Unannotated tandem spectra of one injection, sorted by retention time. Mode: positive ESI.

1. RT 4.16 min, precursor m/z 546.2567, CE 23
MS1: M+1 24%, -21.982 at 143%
(121.049,0.02)
(163.908,0.02)
(167.980,0.03)
(178.185,0.02)
(204.996,0.02)
(207.998,0.03)
(228.967,0.02)
(291.230,0.02)
(425.898,0.02)
(481.784,0.02)
(546.257,1.00)

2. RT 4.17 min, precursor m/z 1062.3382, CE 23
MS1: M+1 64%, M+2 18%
(138.070,0.16)
(138.153,0.15)
(202.077,1.00)
(210.040,0.13)
(228.971,0.16)
(240.877,0.14)
(400.779,0.14)
(550.824,0.14)
(791.158,0.31)
(983.197,0.65)
(984.208,0.19)

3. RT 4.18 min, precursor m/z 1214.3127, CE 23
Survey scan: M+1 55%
(193.049,0.12)
(219.065,0.02)
(237.075,0.03)
(385.091,0.10)
(429.117,0.07)
(495.765,0.01)
(510.824,0.01)
(546.272,0.01)
(577.133,0.11)
(599.117,0.02)
(621.159,0.13)
(769.177,0.02)
(791.155,0.03)
(792.161,0.02)
(813.198,0.01)
(983.202,0.08)
(984.200,0.04)
(985.208,0.02)
(1077.738,0.01)
(1115.240,0.01)
(1153.262,0.05)
(1173.489,0.01)
(1175.238,0.02)
(1176.245,0.02)
(1177.254,0.01)
(1179.269,0.01)
(1197.285,1.00)
(1198.289,0.11)

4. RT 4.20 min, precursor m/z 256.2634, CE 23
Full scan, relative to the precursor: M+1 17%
(256.263,1.00)

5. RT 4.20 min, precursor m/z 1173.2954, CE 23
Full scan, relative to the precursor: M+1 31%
(193.050,0.12)
(194.053,0.06)
(385.091,0.08)
(386.095,0.07)
(387.098,0.04)
(388.102,0.01)
(577.133,0.04)
(578.137,0.10)
(579.140,0.10)
(580.143,0.05)
(599.112,0.01)
(791.158,0.03)
(983.198,0.05)
(984.204,0.02)
(985.208,0.01)
(1155.265,0.09)
(1156.268,1.00)
(1157.267,0.04)

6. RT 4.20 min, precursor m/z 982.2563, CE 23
(107.030,0.04)
(114.913,0.03)
(181.930,0.03)
(193.049,0.08)
(194.053,0.04)
(228.971,0.11)
(386.095,0.06)
(387.097,0.06)
(388.100,0.08)
(448.123,0.04)
(448.460,0.03)
(563.233,0.04)
(639.242,0.03)
(771.766,0.03)
(791.157,0.04)
(964.227,0.07)
(965.229,1.00)

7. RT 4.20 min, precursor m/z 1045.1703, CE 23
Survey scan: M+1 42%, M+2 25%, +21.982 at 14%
(124.859,0.03)
(265.071,0.18)
(265.195,0.03)
(267.998,0.03)
(408.493,0.03)
(497.724,0.04)
(514.755,0.03)
(973.147,0.05)
(983.200,0.07)
(984.206,0.07)
(985.206,0.17)
(1017.172,0.15)
(1045.169,1.00)

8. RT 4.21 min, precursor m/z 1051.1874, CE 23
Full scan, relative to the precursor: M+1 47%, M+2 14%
(178.876,0.02)
(228.966,0.10)
(257.904,0.02)
(273.285,0.02)
(296.905,0.02)
(337.304,0.02)
(399.721,0.02)
(483.186,0.02)
(501.202,0.02)
(721.708,0.02)
(791.156,0.03)
(815.920,0.02)
(967.162,0.02)
(983.199,1.00)
(984.198,0.06)

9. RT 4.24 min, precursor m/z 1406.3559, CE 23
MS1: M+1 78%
(149.023,0.01)
(193.049,0.14)
(237.076,0.02)
(385.092,0.12)
(385.121,0.01)
(429.117,0.06)
(577.133,0.10)
(621.160,0.06)
(769.174,0.05)
(813.199,0.10)
(814.206,0.02)
(961.216,0.01)
(983.194,0.04)
(984.204,0.02)
(1175.244,0.04)
(1176.244,0.02)
(1345.293,0.03)
(1389.329,1.00)
(1390.331,0.16)

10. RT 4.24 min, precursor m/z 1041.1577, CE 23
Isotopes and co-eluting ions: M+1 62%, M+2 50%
(141.861,0.01)
(172.876,0.01)
(207.203,0.02)
(228.964,0.04)
(382.699,0.01)
(493.511,0.01)
(791.161,0.02)
(983.199,1.00)
(984.204,0.09)

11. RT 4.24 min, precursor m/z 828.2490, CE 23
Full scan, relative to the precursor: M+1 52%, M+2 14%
(120.839,0.02)
(149.023,0.03)
(193.050,0.11)
(194.054,0.02)
(228.966,0.09)
(235.097,0.04)
(345.741,0.02)
(360.135,0.02)
(432.139,0.02)
(622.893,0.02)
(673.653,0.02)
(724.825,0.02)
(726.157,0.03)
(758.525,0.02)
(802.293,0.02)
(811.222,0.03)
(812.225,1.00)
(813.211,0.06)

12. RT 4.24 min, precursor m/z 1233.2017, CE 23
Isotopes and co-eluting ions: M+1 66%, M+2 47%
(171.136,0.01)
(198.143,0.01)
(294.771,0.01)
(599.115,0.02)
(653.671,0.01)
(725.532,0.01)
(791.159,0.02)
(983.197,0.05)
(984.205,0.03)
(985.215,0.01)
(1175.240,1.00)
(1176.242,0.17)
(1177.252,0.02)

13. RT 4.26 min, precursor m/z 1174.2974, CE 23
(193.050,0.10)
(194.053,0.07)
(228.970,0.07)
(385.093,0.05)
(386.095,0.06)
(387.097,0.07)
(388.100,0.04)
(458.048,0.02)
(494.573,0.03)
(577.134,0.04)
(578.137,0.06)
(579.140,0.09)
(580.143,0.06)
(581.146,0.02)
(638.983,0.02)
(694.013,0.02)
(798.180,0.02)
(831.258,0.02)
(983.198,0.09)
(984.202,0.09)
(1000.521,0.02)
(1019.550,0.02)
(1156.265,0.11)
(1157.107,0.03)
(1157.271,1.00)

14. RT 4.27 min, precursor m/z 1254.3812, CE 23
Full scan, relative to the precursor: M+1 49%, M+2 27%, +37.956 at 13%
(149.124,0.13)
(163.918,0.12)
(199.225,0.13)
(228.965,0.31)
(298.722,0.13)
(464.837,0.13)
(791.158,0.17)
(840.588,0.14)
(894.331,0.13)
(983.198,1.00)
(984.206,0.51)
(1120.190,0.18)
(1175.246,0.63)
(1176.244,0.59)
(1177.242,0.17)

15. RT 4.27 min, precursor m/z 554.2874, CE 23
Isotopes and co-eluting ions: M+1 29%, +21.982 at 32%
(88.978,0.10)
(166.001,0.10)
(327.732,0.09)
(413.268,1.00)

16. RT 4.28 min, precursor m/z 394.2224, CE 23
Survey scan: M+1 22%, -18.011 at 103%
(53.081,0.48)
(54.915,0.50)
(59.916,0.53)
(64.962,0.50)
(90.060,0.46)
(228.964,1.00)
(308.015,0.46)

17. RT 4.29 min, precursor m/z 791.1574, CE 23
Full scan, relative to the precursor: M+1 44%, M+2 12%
(791.157,1.00)

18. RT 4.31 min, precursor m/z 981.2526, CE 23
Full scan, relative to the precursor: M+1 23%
(193.050,0.07)
(194.053,0.04)
(202.089,0.02)
(228.960,0.01)
(385.092,0.08)
(386.095,0.10)
(387.098,0.05)
(388.101,0.03)
(453.673,0.01)
(963.225,0.05)
(964.226,1.00)
(965.230,0.02)

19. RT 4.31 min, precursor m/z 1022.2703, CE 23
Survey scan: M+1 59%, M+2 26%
(160.187,0.02)
(184.041,0.03)
(193.050,0.09)
(228.965,0.05)
(243.047,0.02)
(286.979,0.02)
(385.092,0.09)
(429.119,0.08)
(478.065,0.02)
(507.520,0.02)
(538.067,0.02)
(677.018,0.03)
(753.973,0.02)
(961.216,0.03)
(983.198,0.06)
(1005.245,1.00)
(1006.245,0.07)

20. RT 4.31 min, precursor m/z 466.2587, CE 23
(60.960,0.35)
(83.116,0.38)
(228.967,0.45)
(271.136,0.34)
(325.274,1.00)
(411.755,0.33)
(458.477,0.35)

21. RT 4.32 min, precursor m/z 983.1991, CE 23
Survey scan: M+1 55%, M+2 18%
(983.199,1.00)

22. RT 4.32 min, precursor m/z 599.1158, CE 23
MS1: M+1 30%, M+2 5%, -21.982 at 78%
(66.894,0.01)
(83.038,0.01)
(127.918,0.01)
(184.073,0.02)
(202.090,0.01)
(228.972,0.01)
(490.491,0.01)
(543.191,0.01)
(599.115,1.00)

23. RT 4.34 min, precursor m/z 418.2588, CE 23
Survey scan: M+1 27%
(61.088,0.16)
(61.925,0.16)
(67.910,0.16)
(126.839,0.18)
(228.966,1.00)

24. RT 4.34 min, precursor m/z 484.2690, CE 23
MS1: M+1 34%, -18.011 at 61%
(53.032,0.07)
(152.009,0.09)
(202.089,0.18)
(250.049,0.09)
(428.129,0.10)
(484.275,1.00)

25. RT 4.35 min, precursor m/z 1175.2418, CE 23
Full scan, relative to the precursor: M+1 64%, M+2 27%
(1175.241,1.00)

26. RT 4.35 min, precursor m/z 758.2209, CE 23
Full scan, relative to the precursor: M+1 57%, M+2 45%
(110.033,0.05)
(149.045,0.14)
(167.056,0.07)
(202.089,0.07)
(221.085,0.20)
(225.043,0.13)
(228.971,0.15)
(239.095,0.19)
(281.051,0.54)
(299.062,1.00)
(299.082,0.08)
(318.732,0.04)
(341.019,0.16)
(355.069,0.43)
(359.029,0.36)
(415.037,0.49)
(429.089,0.70)
(503.107,0.61)
(670.971,0.05)
(708.289,0.05)
(726.164,0.04)
(758.212,0.06)

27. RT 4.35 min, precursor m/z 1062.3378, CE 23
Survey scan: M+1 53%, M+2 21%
(206.825,0.41)
(295.366,0.37)
(464.194,0.39)
(519.833,0.39)
(596.343,0.42)
(895.453,0.49)
(983.196,1.00)

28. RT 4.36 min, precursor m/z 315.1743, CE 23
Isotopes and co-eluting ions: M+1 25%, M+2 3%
(132.160,0.54)
(215.788,0.55)
(228.960,1.00)
(313.255,0.59)

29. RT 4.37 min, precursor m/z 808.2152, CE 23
(202.089,1.00)
(249.807,0.54)
(286.796,0.55)
(331.765,0.50)
(379.125,0.54)

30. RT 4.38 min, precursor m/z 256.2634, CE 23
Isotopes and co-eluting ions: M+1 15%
(256.263,1.00)

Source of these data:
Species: Homo sapiens
MS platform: Thermo Orbitrap Exploris 240
Strain: HFF-hTERT fibroblasts
Time: 72 hours post infection
Treatment: mock infection
Material: cultured fibroblast cells
Sample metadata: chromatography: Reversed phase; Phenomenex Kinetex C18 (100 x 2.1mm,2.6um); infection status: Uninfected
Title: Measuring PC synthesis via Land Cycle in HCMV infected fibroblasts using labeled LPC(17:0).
